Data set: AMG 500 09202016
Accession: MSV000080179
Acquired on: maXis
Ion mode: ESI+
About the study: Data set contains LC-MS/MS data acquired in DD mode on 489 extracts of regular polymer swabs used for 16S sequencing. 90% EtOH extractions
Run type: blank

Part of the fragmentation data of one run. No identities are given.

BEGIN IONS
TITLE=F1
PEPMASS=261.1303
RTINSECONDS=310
80.9493 8
140.0726 6
159.1163 10
177.1629 6
198.1790 9
231.8934 6
254.9103 6
261.1299 100
END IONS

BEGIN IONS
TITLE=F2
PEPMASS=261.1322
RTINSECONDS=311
84.9602 6
85.1042 9
173.1262 4
179.0875 8
192.8733 4
197.9743 5
199.1693 3
233.9047 4
251.9384 8
259.1092 12
261.1319 100
END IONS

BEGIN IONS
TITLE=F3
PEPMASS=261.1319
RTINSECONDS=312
109.1004 7
157.0624 8
207.8850 8
241.8881 5
244.1125 3
259.1151 14
261.1307 100
END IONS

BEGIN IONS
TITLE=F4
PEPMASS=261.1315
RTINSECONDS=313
192.9055 3
203.0674 8
208.8953 7
221.9140 6
249.9027 6
259.1062 15
261.1326 100
END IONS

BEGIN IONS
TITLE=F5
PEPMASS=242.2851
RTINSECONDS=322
221.8985 97
225.1505 82
226.8941 70
237.9376 100
END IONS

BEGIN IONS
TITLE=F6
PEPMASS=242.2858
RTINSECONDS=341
85.1013 11
114.1376 11
242.2858 100
END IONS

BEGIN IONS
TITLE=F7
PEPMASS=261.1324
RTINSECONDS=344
199.0892 8
210.8838 9
232.1101 13
261.1360 100
END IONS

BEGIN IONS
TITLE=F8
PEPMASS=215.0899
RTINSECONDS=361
213.9416 6
214.2265 18
215.0916 100
END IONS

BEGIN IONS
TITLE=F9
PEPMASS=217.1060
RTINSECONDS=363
165.7681 13
217.1046 100
END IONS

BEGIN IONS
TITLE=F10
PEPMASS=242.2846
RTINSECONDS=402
123.1139 8
242.2830 100
END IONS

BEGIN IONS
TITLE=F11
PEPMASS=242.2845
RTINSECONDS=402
85.1021 14
242.2858 100
END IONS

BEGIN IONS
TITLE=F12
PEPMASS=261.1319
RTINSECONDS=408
121.0316 15
125.0926 14
146.1084 9
163.0457 13
259.0859 11
259.1176 11
261.1317 100
END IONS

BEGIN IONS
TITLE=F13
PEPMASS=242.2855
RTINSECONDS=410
145.0530 100
204.8880 74
END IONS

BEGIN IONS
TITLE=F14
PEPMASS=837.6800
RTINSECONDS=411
247.8399 1
299.0602 1
311.2986 6
312.2970 4
335.2463 1
527.3821 1
542.4153 1
553.4080 1
671.2418 1
794.7495 1
833.6639 1
833.7228 1
834.4517 2
837.6783 100
END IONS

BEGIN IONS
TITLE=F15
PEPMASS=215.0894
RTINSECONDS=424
111.0787 7
161.1269 3
215.0911 100
END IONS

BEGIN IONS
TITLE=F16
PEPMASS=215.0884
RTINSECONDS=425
214.8058 4
215.0884 100
215.1321 16
215.2225 6
END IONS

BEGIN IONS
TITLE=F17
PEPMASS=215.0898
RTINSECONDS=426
173.9823 6
199.1292 11
215.0871 100
END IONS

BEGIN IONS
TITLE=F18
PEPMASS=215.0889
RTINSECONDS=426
178.0975 6
196.7954 3
215.0896 100
END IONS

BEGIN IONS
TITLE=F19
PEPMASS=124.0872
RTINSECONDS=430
91.5279 25
124.0870 100
END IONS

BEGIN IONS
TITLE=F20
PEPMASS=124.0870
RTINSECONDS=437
122.9553 13
123.9668 25
124.0871 100
END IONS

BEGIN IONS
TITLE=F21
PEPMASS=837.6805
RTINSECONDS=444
311.2980 7
312.2992 4
313.3010 1
355.3301 1
553.4072 1
554.4063 1
679.4681 1
833.7296 2
834.7304 1
837.6796 100
END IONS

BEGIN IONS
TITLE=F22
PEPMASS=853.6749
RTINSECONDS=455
175.1288 2
283.2618 3
284.2649 3
311.2946 4
312.2975 3
444.1096 1
451.9595 1
474.9308 1
807.9947 2
809.0116 1
849.7244 3
850.7177 1
851.5308 1
853.6748 100
END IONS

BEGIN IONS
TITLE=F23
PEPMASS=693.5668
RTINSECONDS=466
95.0874 2
117.0934 3
161.1361 2
218.0187 2
282.2859 4
283.2628 3
284.2672 5
309.2779 4
311.3001 2
313.2619 2
549.4847 3
691.4574 4
691.6783 2
693.5652 100
END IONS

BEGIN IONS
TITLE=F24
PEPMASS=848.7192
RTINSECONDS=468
283.2646 100
284.2683 18
311.2963 79
312.2985 19
848.7174 41
END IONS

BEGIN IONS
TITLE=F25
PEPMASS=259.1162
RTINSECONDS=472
257.2648 100
END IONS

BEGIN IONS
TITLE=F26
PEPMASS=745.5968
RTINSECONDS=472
82.0736 2
184.0746 3
195.1425 2
197.2153 2
215.1463 3
232.1739 3
262.1107 2
309.2693 3
310.3095 3
311.2973 3
411.2706 2
604.5445 2
742.6027 2
745.5980 100
END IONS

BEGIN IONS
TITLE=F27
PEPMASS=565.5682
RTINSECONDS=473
95.0845 6
173.0453 4
240.2719 6
281.2977 16
282.0055 5
282.2815 100
283.2817 19
299.3047 35
309.3256 20
310.3116 75
311.3128 26
327.3354 20
328.3359 7
565.5720 73
END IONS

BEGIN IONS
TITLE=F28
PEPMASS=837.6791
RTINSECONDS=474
117.0898 1
175.1345 1
233.1703 1
283.2626 5
284.2695 6
285.2727 3
286.2741 1
311.2957 12
312.2978 12
313.3012 4
833.7216 2
834.7279 1
836.0240 1
837.6780 100
END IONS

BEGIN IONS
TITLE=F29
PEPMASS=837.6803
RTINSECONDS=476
83.0851 1
175.1352 1
283.2642 10
284.2680 12
285.2657 3
311.2950 14
312.2983 13
313.2993 2
314.3080 1
553.4293 1
822.7070 1
833.7185 2
834.7316 2
837.6797 100
END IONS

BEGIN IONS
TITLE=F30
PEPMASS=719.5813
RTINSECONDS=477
95.0510 2
99.0803 2
117.0938 2
184.0723 12
283.2606 3
292.2091 2
297.1373 2
309.2829 17
310.2916 2
311.2874 3
577.5132 7
579.5142 2
716.6417 2
719.5787 100
END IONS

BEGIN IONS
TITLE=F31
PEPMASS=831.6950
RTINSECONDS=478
283.2639 100
284.2679 18
311.2951 96
312.2985 19
END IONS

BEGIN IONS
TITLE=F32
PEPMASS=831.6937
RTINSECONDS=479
283.2641 95
284.2679 18
311.2955 100
312.2985 21
END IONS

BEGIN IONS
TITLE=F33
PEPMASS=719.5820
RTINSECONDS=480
95.0873 2
124.9997 3
175.1332 4
184.0737 20
207.1769 3
283.2745 6
309.2800 12
310.2813 4
346.2248 3
467.2374 3
577.5205 6
717.5321 3
717.5970 4
719.5794 100
END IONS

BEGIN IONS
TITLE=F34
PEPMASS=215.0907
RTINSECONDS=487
214.1941 8
214.2180 23
215.0870 100
215.1249 5
215.2180 16
END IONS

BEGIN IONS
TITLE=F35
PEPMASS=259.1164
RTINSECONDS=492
161.0957 12
188.1093 11
198.8425 5
259.1175 100
END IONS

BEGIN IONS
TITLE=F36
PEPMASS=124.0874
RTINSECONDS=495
83.0633 5
124.0870 100
END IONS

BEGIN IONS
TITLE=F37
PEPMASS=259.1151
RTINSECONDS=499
109.1019 6
138.1372 8
216.0668 8
253.8817 4
259.1170 100
END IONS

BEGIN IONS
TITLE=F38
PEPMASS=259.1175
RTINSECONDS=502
175.0831 8
176.0843 7
230.2485 7
259.1162 100
END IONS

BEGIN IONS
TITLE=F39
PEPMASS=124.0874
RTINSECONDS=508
83.0636 8
124.0881 100
END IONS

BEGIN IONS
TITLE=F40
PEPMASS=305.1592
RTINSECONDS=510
111.0833 5
161.0948 10
167.1152 4
173.1192 8
199.1727 8
299.8600 5
303.1385 40
303.2098 4
305.1557 100
END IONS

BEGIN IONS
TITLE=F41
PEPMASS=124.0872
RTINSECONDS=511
123.0929 11
123.9636 12
124.0877 100
END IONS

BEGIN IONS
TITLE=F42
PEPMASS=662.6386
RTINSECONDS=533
98.9838 15
121.1011 7
250.2535 8
252.2705 12
264.2682 100
265.2702 16
266.2769 7
278.2844 9
282.2792 13
618.6154 5
644.6328 57
645.6412 21
648.6279 14
659.4654 5
END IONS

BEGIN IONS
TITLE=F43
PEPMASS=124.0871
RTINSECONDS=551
83.0555 4
124.0858 100
END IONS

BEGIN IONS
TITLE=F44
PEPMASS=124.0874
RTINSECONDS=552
123.0896 16
123.9630 5
124.0642 8
124.0872 100
END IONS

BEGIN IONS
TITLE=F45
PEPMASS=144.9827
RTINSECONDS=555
121.9659 100
131.9618 14
144.9818 26
END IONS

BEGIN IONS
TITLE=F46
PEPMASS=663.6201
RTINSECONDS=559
99.0080 16
251.1127 45
327.1590 28
328.1687 14
383.2363 36
439.3165 81
440.3181 26
495.3911 60
496.3973 49
551.4724 34
607.5427 100
608.5482 35
644.8008 21
663.6223 90
END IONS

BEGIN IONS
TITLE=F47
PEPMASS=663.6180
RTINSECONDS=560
251.1090 15
264.3276 9
327.1626 32
383.2330 17
439.3143 47
495.3904 41
496.3939 16
551.4672 28
552.4636 11
607.5403 77
608.5510 31
609.5510 13
644.7903 9
663.6200 100
END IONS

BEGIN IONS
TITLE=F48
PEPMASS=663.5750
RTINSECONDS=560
251.0995 11
262.3081 10
327.1428 26
383.2097 32
439.2863 51
440.2859 16
495.3627 46
496.3510 12
551.4301 42
552.4263 11
607.5055 91
608.5002 34
644.7490 16
663.5768 100
END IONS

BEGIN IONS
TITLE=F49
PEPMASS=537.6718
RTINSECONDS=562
147.1550 3
254.3138 5
282.3508 100
283.3550 25
537.6714 61
END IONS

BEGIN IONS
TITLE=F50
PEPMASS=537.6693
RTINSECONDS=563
282.3513 100
283.3544 11
310.3875 3
534.6357 4
537.6686 42
END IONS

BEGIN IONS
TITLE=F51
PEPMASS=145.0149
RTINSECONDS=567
98.9712 4
121.9944 100
131.9923 22
145.0160 11
END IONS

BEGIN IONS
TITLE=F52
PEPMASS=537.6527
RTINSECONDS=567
135.1395 3
282.3424 100
283.3463 11
299.3721 44
537.6558 36
END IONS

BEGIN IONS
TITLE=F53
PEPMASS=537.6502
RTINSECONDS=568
282.3407 100
283.3468 18
299.3707 41
300.3749 10
537.6517 31
END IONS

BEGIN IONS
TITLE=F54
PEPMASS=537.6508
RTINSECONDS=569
254.3026 5
282.3404 100
283.3423 21
299.3711 61
300.3761 11
537.6514 61
END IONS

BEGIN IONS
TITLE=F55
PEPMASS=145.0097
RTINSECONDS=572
121.9894 100
131.9872 14
145.0076 18
END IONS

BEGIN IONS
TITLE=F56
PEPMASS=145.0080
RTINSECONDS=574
121.9881 100
131.9836 20
145.0069 39
END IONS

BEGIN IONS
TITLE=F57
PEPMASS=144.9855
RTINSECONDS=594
121.9693 100
131.9650 24
144.9872 36
END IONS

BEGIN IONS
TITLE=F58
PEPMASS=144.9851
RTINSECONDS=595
121.9679 100
123.9644 5
131.9629 10
144.9836 16
END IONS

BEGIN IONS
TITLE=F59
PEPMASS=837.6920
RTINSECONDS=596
311.3002 4
312.3041 4
553.4123 1
833.7384 1
834.7379 1
837.6913 100
END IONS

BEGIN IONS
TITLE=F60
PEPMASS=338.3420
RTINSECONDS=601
93.0703 11
95.0863 16
98.0752 10
111.0787 9
111.1136 13
115.0911 10
135.1154 12
149.1419 10
237.2272 9
299.8181 12
303.2987 12
321.3182 17
336.1844 14
338.3440 100
END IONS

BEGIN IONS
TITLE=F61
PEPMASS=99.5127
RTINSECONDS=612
87.0038 44
88.0044 13
89.0002 9
96.0110 19
97.0093 100
97.0556 5
97.9930 14
END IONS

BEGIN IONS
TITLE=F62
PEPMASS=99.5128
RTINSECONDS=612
74.9395 8
78.9972 5
87.0044 25
92.9498 4
96.0091 20
97.0095 100
98.0082 19
END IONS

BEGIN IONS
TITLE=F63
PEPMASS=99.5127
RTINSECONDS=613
78.9985 4
87.0046 32
88.0048 33
90.9486 8
92.9443 7
93.9558 4
96.0097 54
97.0095 100
98.0083 5
END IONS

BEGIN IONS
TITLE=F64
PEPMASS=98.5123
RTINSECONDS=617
74.9551 5
77.9349 5
78.0048 5
86.0060 18
87.0047 53
87.1068 5
88.0055 6
89.0019 4
90.9481 6
95.0144 15
96.0097 100
97.0108 25
END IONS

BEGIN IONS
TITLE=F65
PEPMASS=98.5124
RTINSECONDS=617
74.9981 7
86.9359 7
87.0045 68
87.0697 5
88.0008 5
88.0283 9
89.0011 5
90.9468 5
95.0115 9
95.0332 5
95.1214 3
96.0092 100
97.0089 5
END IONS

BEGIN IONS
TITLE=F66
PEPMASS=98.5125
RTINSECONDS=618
87.0031 100
89.9506 8
90.9467 9
93.0083 13
95.0072 17
95.0340 12
96.0091 97
END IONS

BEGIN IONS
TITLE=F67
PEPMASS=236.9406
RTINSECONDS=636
89.0559 10
125.9694 11
157.9004 10
168.9252 14
169.9321 39
171.9273 18
178.9226 12
186.9330 25
203.8842 10
203.9455 21
204.9460 27
213.9242 100
231.9373 44
236.9419 10
END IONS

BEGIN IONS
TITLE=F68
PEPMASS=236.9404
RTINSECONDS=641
84.9625 11
132.9041 11
153.9140 19
167.9186 12
168.9279 17
169.9332 25
195.9121 15
201.9293 23
203.9379 24
204.9467 17
213.9219 100
218.8817 11
219.9386 21
231.9337 42
END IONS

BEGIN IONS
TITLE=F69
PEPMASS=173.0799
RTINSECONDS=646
79.0553 14
83.9311 12
107.9529 27
125.9621 34
130.9669 20
138.9663 20
144.9871 13
145.9909 12
148.9767 100
149.9768 16
150.0154 48
155.9746 26
167.9548 20
173.0793 32
END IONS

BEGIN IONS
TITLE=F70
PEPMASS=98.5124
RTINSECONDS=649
86.0053 9
87.0047 23
95.9009 5
96.0093 100
96.0673 9
END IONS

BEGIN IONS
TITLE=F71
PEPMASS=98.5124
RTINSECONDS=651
86.9012 10
87.0032 88
87.0976 5
90.9478 11
95.0095 30
96.0095 100
96.0463 3
END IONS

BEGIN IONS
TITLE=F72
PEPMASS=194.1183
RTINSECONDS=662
75.9316 8
75.9511 11
89.0598 29
107.9594 21
113.9625 8
125.9711 14
135.0426 34
151.1013 7
153.9518 13
167.9708 19
169.9597 30
170.9419 20
175.0978 25
194.1204 100
END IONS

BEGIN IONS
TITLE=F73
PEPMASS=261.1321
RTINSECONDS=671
79.9941 4
105.0731 10
123.9655 9
131.9928 10
136.0884 10
174.0917 9
186.9293 9
188.8590 12
209.8860 9
214.9285 9
219.0033 13
223.9157 14
261.1311 100
END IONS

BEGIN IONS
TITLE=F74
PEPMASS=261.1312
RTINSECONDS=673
121.0558 8
160.0784 14
182.8792 14
195.0031 10
199.9349 9
214.9298 21
224.9612 10
232.2467 7
255.9197 12
261.1306 100
END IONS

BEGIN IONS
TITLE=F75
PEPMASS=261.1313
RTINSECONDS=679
102.0917 11
173.1084 9
214.9324 5
237.8848 10
237.9511 9
242.2521 8
245.8876 9
255.8910 6
259.1096 12
261.1327 100
END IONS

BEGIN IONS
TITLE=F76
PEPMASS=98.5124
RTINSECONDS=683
87.0039 100
95.1122 8
96.0100 73
END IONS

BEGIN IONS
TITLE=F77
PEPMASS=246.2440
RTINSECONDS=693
88.0753 11
106.0877 13
122.9017 11
124.0894 11
244.1087 6
246.2450 100
END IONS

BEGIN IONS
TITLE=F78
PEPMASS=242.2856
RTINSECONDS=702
85.0999 15
86.1046 5
169.1984 3
205.8923 4
242.2859 100
END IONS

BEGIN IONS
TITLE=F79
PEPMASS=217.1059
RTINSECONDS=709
97.0936 11
174.1902 11
196.9221 9
198.1839 12
210.9337 3
217.1075 100
END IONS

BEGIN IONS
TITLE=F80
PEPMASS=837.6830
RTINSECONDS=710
81.0720 1
95.0931 1
123.1053 1
168.0686 1
174.1286 1
311.2968 4
312.2986 8
554.4154 1
693.4539 1
729.2576 1
833.7258 2
834.7251 1
835.5334 1
837.6804 100
END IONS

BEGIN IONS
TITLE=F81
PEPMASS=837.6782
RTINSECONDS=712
108.0870 1
117.0895 1
190.1117 1
311.2972 8
312.3005 5
313.3044 2
332.2260 1
366.1450 1
553.4045 1
833.6945 1
833.7406 1
834.6098 1
835.7396 1
837.6785 100
END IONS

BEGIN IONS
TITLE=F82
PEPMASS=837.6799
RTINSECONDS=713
117.0910 1
133.0634 1
175.1376 1
175.9911 1
281.9422 1
285.1885 1
311.2957 6
312.2991 4
313.3091 2
434.1851 1
554.4115 1
833.7248 2
834.7261 2
837.6810 100
END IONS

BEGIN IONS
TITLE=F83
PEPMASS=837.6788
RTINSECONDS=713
116.0811 1
117.0891 2
175.1351 1
262.0528 1
311.2967 6
312.2981 5
346.2265 1
347.7416 1
527.3933 1
553.4034 1
554.4259 1
833.7312 1
834.7349 2
837.6808 100
END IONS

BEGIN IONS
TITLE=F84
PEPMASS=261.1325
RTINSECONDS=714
146.0944 7
172.0928 9
184.8408 4
199.1075 8
200.2022 13
233.9018 4
259.1230 12
261.1330 100
END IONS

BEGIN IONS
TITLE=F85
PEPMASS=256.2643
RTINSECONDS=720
102.0913 5
131.1256 3
144.1368 4
158.8386 6
193.0336 4
256.2662 100
END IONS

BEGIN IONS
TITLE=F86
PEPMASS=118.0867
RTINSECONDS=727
94.9454 11
118.0867 100
END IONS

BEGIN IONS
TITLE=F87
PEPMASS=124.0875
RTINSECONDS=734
123.0947 7
123.2500 11
123.9660 33
124.0874 100
END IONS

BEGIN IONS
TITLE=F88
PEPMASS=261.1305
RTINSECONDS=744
184.8898 11
218.8639 16
219.0002 12
223.8916 12
240.0276 18
261.1337 100
END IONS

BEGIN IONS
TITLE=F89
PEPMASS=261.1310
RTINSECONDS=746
87.0436 13
122.0847 9
236.8927 10
249.9070 7
259.1092 12
259.1364 9
261.1300 100
END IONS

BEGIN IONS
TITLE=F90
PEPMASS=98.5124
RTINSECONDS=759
77.9993 34
79.8726 16
86.0081 6
87.0041 98
95.0123 26
96.0095 100
END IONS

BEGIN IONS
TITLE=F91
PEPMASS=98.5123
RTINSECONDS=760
77.9836 9
86.0048 11
87.0036 76
88.0063 7
88.0365 9
95.0111 12
96.0091 100
97.0116 26
END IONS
